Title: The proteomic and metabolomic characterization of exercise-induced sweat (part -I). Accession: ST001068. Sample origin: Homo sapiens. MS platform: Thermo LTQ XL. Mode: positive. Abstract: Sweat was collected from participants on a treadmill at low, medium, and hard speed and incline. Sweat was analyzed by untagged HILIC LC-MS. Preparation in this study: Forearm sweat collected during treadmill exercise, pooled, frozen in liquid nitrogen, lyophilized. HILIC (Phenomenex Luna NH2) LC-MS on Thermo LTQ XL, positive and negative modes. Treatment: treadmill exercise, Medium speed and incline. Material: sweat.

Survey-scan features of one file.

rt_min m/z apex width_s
0.14 87.091 1.5e5 6
0.17 186.865 1.5e5 2
0.18 116.070 1.5e5 7
0.21 186.884 1.5e5 2
0.24 116.070 1.6e5 6
0.24 186.868 1.4e5 1
0.43 186.872 1.3e5 1
0.45 116.070 1.5e5 17
0.46 74.060 1.4e5 2
0.49 74.060 1.3e5 6
0.54 356.247 1.5e5 1
0.55 400.272 1.6e5 1
0.56 372.241 1.0e6 2
0.56 186.869 1.5e5 2
0.56 416.267 1.0e6 2
0.56 328.215 8.2e5 2
0.56 284.189 5.9e5 1
0.56 292.284 4.0e5 2
0.56 380.337 3.8e5 2
0.56 248.258 2.7e5 1
0.56 460.293 6.6e5 2
0.56 366.320 2.2e5 2
0.56 322.294 1.7e5 1
0.57 336.311 4.1e5 2
0.57 424.361 2.6e5 1
0.57 504.317 2.5e5 1
0.57 180.159 2.4e5 1
0.57 468.388 1.8e5 1
0.57 163.132 2.6e5 2
0.58 382.280 9.1e5 1
0.58 338.253 7.1e5 1
0.58 321.227 2.6e5 1
0.58 426.305 7.0e5 1
0.58 500.379 2.4e5 2
0.58 470.331 7.1e5 1
0.58 542.388 2.2e5 1
0.58 442.335 1.6e5 1
0.59 514.357 7.2e5 2
0.59 207.159 4.5e5 2
0.59 224.185 2.2e5 1
0.60 515.363 1.7e5 1
0.60 238.120 5.7e5 2
0.61 251.185 4.5e5 2
0.62 358.244 2.9e5 1
0.62 402.269 1.5e5 1
0.65 423.274 8.3e5 1
0.65 467.300 5.8e5 1
0.65 497.236 1.8e5 1
0.65 271.203 1.4e5 1
0.65 300.202 8.1e6 1
0.65 388.253 5.8e6 1
0.65 432.280 5.4e6 1
0.65 344.227 5.4e6 1
0.65 284.331 4.5e6 1
0.65 476.305 3.6e6 1
0.65 261.131 3.3e6 1
0.65 283.175 2.6e6 1
0.65 520.332 2.4e6 1
0.65 305.157 1.5e6 1
0.65 445.287 7.2e5 1
0.65 368.424 5.5e5 1
0.65 327.201 5.4e5 1
0.65 277.105 5.2e5 1
0.65 312.363 4.5e5 1
0.65 349.183 4.3e5 1
0.65 332.331 3.8e5 1
0.65 489.314 3.7e5 1
0.65 393.210 3.7e5 1
0.65 453.208 3.6e5 1
0.65 437.235 3.4e5 1
0.65 321.131 3.4e5 1
0.65 340.394 2.7e5 1
0.65 423.777 1.9e5 1
0.65 365.160 1.5e5 1
0.66 239.149 6.1e6 2
0.66 256.175 6.0e6 2
0.66 212.149 2.5e6 2
0.66 144.982 6.3e5 1
0.66 402.357 6.0e5 1
0.66 430.388 5.7e5 1
0.66 146.980 2.7e5 1
0.66 195.123 6.0e6 3
0.66 217.104 2.4e6 2
0.66 428.373 4.7e5 1
0.66 130.159 1.4e6 1
0.66 443.421 1.8e5 1
0.67 284.207 1.1e6 4
0.67 240.181 8.3e5 4
0.67 328.232 3.5e5 3
0.68 107.966 2.0e5 3
0.70 79.021 1.5e5 5
0.73 116.070 1.4e5 20
0.74 284.331 1.6e5 4
0.75 247.115 2.1e5 3
0.78 139.050 1.0e7 3
0.78 121.039 1.0e6 3
0.78 161.032 2.2e5 4
0.79 144.982 2.2e5 6
0.79 197.103 1.8e5 3
0.86 427.159 1.8e5 4
